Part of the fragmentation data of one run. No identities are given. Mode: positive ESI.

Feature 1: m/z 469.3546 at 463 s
95.0878 / 165 | 111.0839 / 330 | 157.0879 / 218 | 175.0974 / 172 | 425.3450 / 181 | 449.3900 / 130 | 450.3977 / 155 | 453.3372 / 350 | 467.3438 / 153 | 469.3534 / 999

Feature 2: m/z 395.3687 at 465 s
132.1040 / 179 | 133.1032 / 316 | 145.1030 / 170 | 147.1184 / 197 | 159.1205 / 184 | 161.1308 / 185 | 214.1712 / 199 | 247.2408 / 177 | 377.3261 / 190 | 395.3672 / 999

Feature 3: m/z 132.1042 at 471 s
86.0991 / 559 | 87.1024 / 62 | 111.0276 / 100 | 115.9625 / 86 | 117.9566 / 79 | 118.9605 / 58 | 120.0361 / 107 | 132.1049 / 999

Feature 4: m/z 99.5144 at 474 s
97.0124 / 98 | 99.5138 / 999

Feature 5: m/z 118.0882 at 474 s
88.0529 / 42 | 101.0676 / 153 | 112.9566 / 111 | 118.0884 / 999

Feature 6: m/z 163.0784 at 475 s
105.0350 / 741 | 114.9556 / 268 | 131.0493 / 237 | 146.0847 / 268 | 163.0777 / 999

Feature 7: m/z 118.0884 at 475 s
117.1032 / 152 | 118.0483 / 178 | 118.0888 / 999 | 118.1072 / 146 | 118.1250 / 123

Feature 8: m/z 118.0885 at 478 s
102.0593 / 107 | 106.9748 / 221 | 115.9638 / 122 | 118.0888 / 999

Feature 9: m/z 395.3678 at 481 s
95.0510 / 457 | 121.1046 / 305 | 145.1045 / 369 | 159.1190 / 337 | 241.1965 / 353 | 255.2010 / 325 | 321.3111 / 321 | 377.3300 / 530 | 393.3492 / 554 | 395.3649 / 999

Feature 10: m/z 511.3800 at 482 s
107.0867 / 507 | 165.1648 / 612 | 175.1526 / 769 | 176.1550 / 633 | 177.1711 / 560 | 189.1673 / 879 | 203.1800 / 952 | 205.1959 / 513 | 451.3655 / 999 | 453.3670 / 654

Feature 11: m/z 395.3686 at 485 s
109.1020 / 306 | 111.1171 / 379 | 147.1202 / 428 | 159.1204 / 493 | 161.1329 / 375 | 201.1637 / 404 | 276.2831 / 404 | 376.3540 / 351 | 393.3509 / 534 | 395.3687 / 999

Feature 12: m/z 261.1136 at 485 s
111.1220 / 136 | 151.0758 / 127 | 160.9967 / 130 | 207.1347 / 71 | 209.1680 / 108 | 225.1621 / 93 | 227.1650 / 161 | 243.1630 / 125 | 245.2225 / 153 | 261.1125 / 999

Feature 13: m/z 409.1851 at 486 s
86.1107 / 41 | 116.0553 / 211 | 123.1196 / 45 | 145.1083 / 54 | 157.1084 / 58 | 172.1178 / 999 | 173.1200 / 148 | 175.1095 / 41 | 204.0893 / 209 | 257.1885 / 44

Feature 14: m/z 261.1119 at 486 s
95.0838 / 136 | 121.1054 / 84 | 130.9626 / 129 | 190.0673 / 107 | 190.0947 / 109 | 207.1030 / 114 | 207.1412 / 107 | 216.9374 / 57 | 227.1737 / 118 | 261.1102 / 999

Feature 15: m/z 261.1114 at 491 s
101.0736 / 170 | 102.8681 / 101 | 127.1085 / 153 | 133.1029 / 110 | 184.0998 / 134 | 207.1346 / 99 | 209.1564 / 96 | 218.1866 / 189 | 234.9085 / 153 | 261.1133 / 999

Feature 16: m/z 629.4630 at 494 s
87.0472 / 413 | 117.0931 / 360 | 203.1364 / 372 | 227.1326 / 434 | 313.2718 / 462 | 355.2140 / 785 | 423.3641 / 577 | 469.3590 / 425 | 611.4506 / 999 | 629.4576 / 490

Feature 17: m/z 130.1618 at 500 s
83.0870 / 42 | 86.0970 / 67 | 100.9380 / 52 | 126.9698 / 38 | 130.1617 / 999

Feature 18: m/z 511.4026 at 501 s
89.0632 / 295 | 97.1028 / 364 | 136.9791 / 276 | 158.1095 / 260 | 201.0439 / 276 | 210.1181 / 280 | 219.1747 / 256 | 479.7810 / 272 | 509.3892 / 348 | 511.3985 / 999

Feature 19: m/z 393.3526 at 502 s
83.0871 / 999 | 109.1050 / 413 | 111.1221 / 413 | 121.1057 / 419 | 133.1043 / 454 | 137.1445 / 712 | 145.1039 / 385 | 195.1251 / 488 | 201.1649 / 655 | 393.3495 / 689

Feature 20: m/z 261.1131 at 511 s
127.0728 / 104 | 137.1373 / 168 | 139.0833 / 129 | 166.1474 / 104 | 181.1211 / 120 | 184.1054 / 106 | 185.8221 / 161 | 207.1349 / 106 | 221.1064 / 122 | 261.1153 / 999

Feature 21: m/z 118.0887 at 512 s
118.0885 / 999 | 118.3967 / 67

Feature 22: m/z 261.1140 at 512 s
141.1018 / 144 | 143.1089 / 159 | 155.9795 / 135 | 184.1053 / 124 | 185.1127 / 148 | 209.1221 / 110 | 209.1566 / 122 | 245.1542 / 146 | 253.2783 / 117 | 261.1146 / 999

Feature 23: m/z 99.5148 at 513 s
97.0146 / 999

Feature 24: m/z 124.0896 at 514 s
81.0736 / 128 | 83.0634 / 135 | 106.0742 / 135 | 109.0885 / 150 | 124.0893 / 999

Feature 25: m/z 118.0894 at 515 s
97.5264 / 183 | 106.5232 / 155 | 115.9918 / 188 | 118.0896 / 999

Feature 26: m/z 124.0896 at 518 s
77.1105 / 73 | 124.0893 / 999

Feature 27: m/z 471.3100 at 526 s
113.0603 / 128 | 132.1100 / 134 | 140.0813 / 132 | 143.0743 / 134 | 172.1179 / 318 | 179.1069 / 142 | 451.3815 / 190 | 455.3583 / 126 | 469.3872 / 419 | 471.3134 / 999

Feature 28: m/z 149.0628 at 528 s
105.0381 / 833 | 115.9639 / 222 | 116.9764 / 254 | 123.0427 / 28 | 149.0622 / 999

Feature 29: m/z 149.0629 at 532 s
98.9646 / 120 | 105.0370 / 176 | 121.0816 / 135 | 138.0047 / 91 | 149.0629 / 999

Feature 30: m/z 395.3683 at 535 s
133.1375 / 283 | 145.1050 / 534 | 149.1399 / 283 | 159.1179 / 498 | 160.1254 / 283 | 337.1077 / 299 | 377.3302 / 647 | 393.1868 / 409 | 393.2119 / 534 | 395.3715 / 999

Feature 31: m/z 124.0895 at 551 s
80.0584 / 66 | 105.9596 / 43 | 124.0897 / 999

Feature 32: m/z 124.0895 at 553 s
83.0635 / 59 | 83.9154 / 27 | 103.8728 / 90 | 124.0900 / 999

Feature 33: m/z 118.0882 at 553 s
87.6395 / 93 | 118.0886 / 999

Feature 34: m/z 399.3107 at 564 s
84.0483 / 82 | 85.0664 / 82 | 268.1600 / 80 | 275.2536 / 80 | 284.2031 / 100 | 337.1062 / 97 | 352.6776 / 123 | 374.9652 / 83 | 397.1946 / 91 | 399.3105 / 999

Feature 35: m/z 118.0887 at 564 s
103.9295 / 102 | 118.0892 / 999

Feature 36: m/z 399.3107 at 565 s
97.1047 / 65 | 127.1535 / 48 | 188.1570 / 46 | 219.2158 / 52 | 333.1918 / 47 | 345.2140 / 50 | 348.8800 / 58 | 397.2869 / 85 | 397.4305 / 49 | 399.3112 / 999

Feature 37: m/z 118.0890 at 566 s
85.4243 / 52 | 96.7251 / 182 | 118.0877 / 999

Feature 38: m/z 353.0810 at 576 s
116.9055 / 342 | 151.0971 / 314 | 191.0171 / 245 | 275.2766 / 227 | 334.3102 / 245 | 351.1280 / 412 | 351.2146 / 999 | 351.2864 / 245 | 351.3256 / 250 | 353.0811 / 546

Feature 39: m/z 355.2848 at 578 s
161.1383 / 94 | 166.1040 / 89 | 177.1149 / 153 | 195.0688 / 103 | 217.1636 / 101 | 230.1352 / 127 | 321.9641 / 112 | 335.1907 / 94 | 353.0805 / 148 | 355.2841 / 999

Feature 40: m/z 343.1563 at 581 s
86.0962 / 176 | 105.0341 / 563 | 141.0901 / 176 | 144.0784 / 189 | 159.1234 / 173 | 163.0787 / 999 | 176.0661 / 157 | 327.2006 / 230 | 341.1928 / 176 | 341.2732 / 301

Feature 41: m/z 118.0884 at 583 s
117.1054 / 171 | 118.0892 / 999 | 118.1294 / 190

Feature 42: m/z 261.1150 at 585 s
115.0410 / 259 | 146.0872 / 216 | 158.0645 / 22 | 203.1038 / 270 | 225.1267 / 180 | 244.1563 / 144 | 261.1188 / 999

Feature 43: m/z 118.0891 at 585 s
86.4193 / 248 | 107.4587 / 24 | 118.0882 / 999

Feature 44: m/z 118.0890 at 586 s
101.0576 / 220 | 115.9636 / 188 | 118.0891 / 999

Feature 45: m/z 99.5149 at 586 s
99.0777 / 999

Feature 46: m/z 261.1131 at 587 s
99.0434 / 167 | 100.0509 / 159 | 147.1218 / 139 | 191.9023 / 122 | 200.9926 / 130 | 217.1600 / 207 | 221.0733 / 153 | 224.9114 / 184 | 227.1258 / 156 | 261.1134 / 999

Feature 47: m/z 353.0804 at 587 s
87.0466 / 294 | 87.0596 / 213 | 161.0671 / 217 | 182.0823 / 232 | 251.2351 / 221 | 294.8732 / 197 | 312.2011 / 194 | 351.1734 / 341 | 351.2162 / 999 | 353.0855 / 310

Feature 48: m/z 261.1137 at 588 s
85.0683 / 126 | 122.9987 / 30 | 172.1189 / 139 | 179.9087 / 85 | 180.8645 / 67 | 183.0862 / 82 | 207.1493 / 154 | 209.1597 / 100 | 226.1628 / 65 | 261.1166 / 999

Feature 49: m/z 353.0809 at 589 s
125.1042 / 150 | 203.1265 / 124 | 217.1430 / 122 | 221.1183 / 122 | 226.9527 / 140 | 284.2869 / 138 | 307.2171 / 117 | 351.1300 / 161 | 351.2193 / 999 | 353.0806 / 164

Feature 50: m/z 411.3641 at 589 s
101.0958 / 90 | 112.1218 / 98 | 113.1344 / 90 | 213.1718 / 87 | 231.2098 / 132 | 275.2800 / 87 | 287.1361 / 94 | 371.1678 / 101 | 409.1722 / 94 | 411.3662 / 999

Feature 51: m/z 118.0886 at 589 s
106.5231 / 171 | 118.0888 / 999

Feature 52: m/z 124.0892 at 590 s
79.9696 / 25 | 83.0364 / 9 | 93.0252 / 17 | 105.9557 / 27 | 107.0758 / 29 | 124.0903 / 999

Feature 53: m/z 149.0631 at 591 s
80.9520 / 242 | 91.0591 / 234 | 105.0366 / 359 | 110.0833 / 180 | 116.9689 / 148 | 126.9698 / 289 | 149.0631 / 999

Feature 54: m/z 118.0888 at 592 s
117.9567 / 148 | 118.0517 / 320 | 118.0876 / 999 | 118.1251 / 144

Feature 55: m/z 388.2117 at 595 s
89.0601 / 810 | 143.0895 / 635 | 163.0713 / 743 | 218.8681 / 743 | 233.0747 / 904 | 247.0340 / 810 | 255.0555 / 621 | 259.9101 / 648 | 386.2519 / 999 | 386.2989 / 810

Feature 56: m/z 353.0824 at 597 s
124.0872 / 123 | 149.8450 / 86 | 217.0498 / 88 | 227.8675 / 115 | 230.1435 / 127 | 267.0160 / 152 | 285.0354 / 102 | 335.2896 / 102 | 351.2159 / 174 | 353.0819 / 999

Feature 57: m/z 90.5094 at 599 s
77.9997 / 85 | 79.0044 / 31 | 79.0189 / 92 | 87.0066 / 999 | 88.0069 / 104 | 88.0257 / 136 | 89.0048 / 38

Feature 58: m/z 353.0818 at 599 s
216.9558 / 300 | 249.8768 / 308 | 296.9293 / 312 | 331.1056 / 261 | 334.8671 / 281 | 338.3353 / 312 | 339.1658 / 289 | 345.8833 / 265 | 351.2169 / 453 | 353.0805 / 999

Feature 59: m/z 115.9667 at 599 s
74.9424 / 116 | 88.9358 / 151 | 90.9481 / 153 | 90.9700 / 116 | 95.0047 / 119 | 101.0360 / 177 | 104.0127 / 116 | 105.9414 / 129 | 106.0253 / 166 | 115.9661 / 999

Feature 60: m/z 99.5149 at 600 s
78.0010 / 146 | 79.9985 / 37 | 82.9987 / 35 | 87.0065 / 999 | 88.0064 / 135 | 90.0080 / 31 | 90.9498 / 34 | 96.0116 / 347 | 97.0113 / 132 | 98.0103 / 71

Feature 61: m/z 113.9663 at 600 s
90.9498 / 135 | 91.0590 / 22 | 92.0824 / 19 | 100.0055 / 23 | 100.9474 / 19 | 102.0132 / 26 | 103.0072 / 19 | 107.0140 / 26 | 109.0179 / 22 | 113.9661 / 999

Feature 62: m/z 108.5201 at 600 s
76.9186 / 34 | 77.0023 / 63 | 78.0000 / 189 | 86.0090 / 155 | 87.0060 / 999 | 89.0126 / 61 | 95.0145 / 78 | 96.0116 / 450 | 98.0161 / 151 | 105.0205 / 44

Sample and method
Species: Homo sapiens
MS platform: maXis
Preparation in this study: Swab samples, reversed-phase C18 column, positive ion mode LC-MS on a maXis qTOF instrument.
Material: skin swab, foot
Method: C18 column, positive mode, maXis
Data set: Surferbiome Morocco
Keywords: surferbiome, americangut
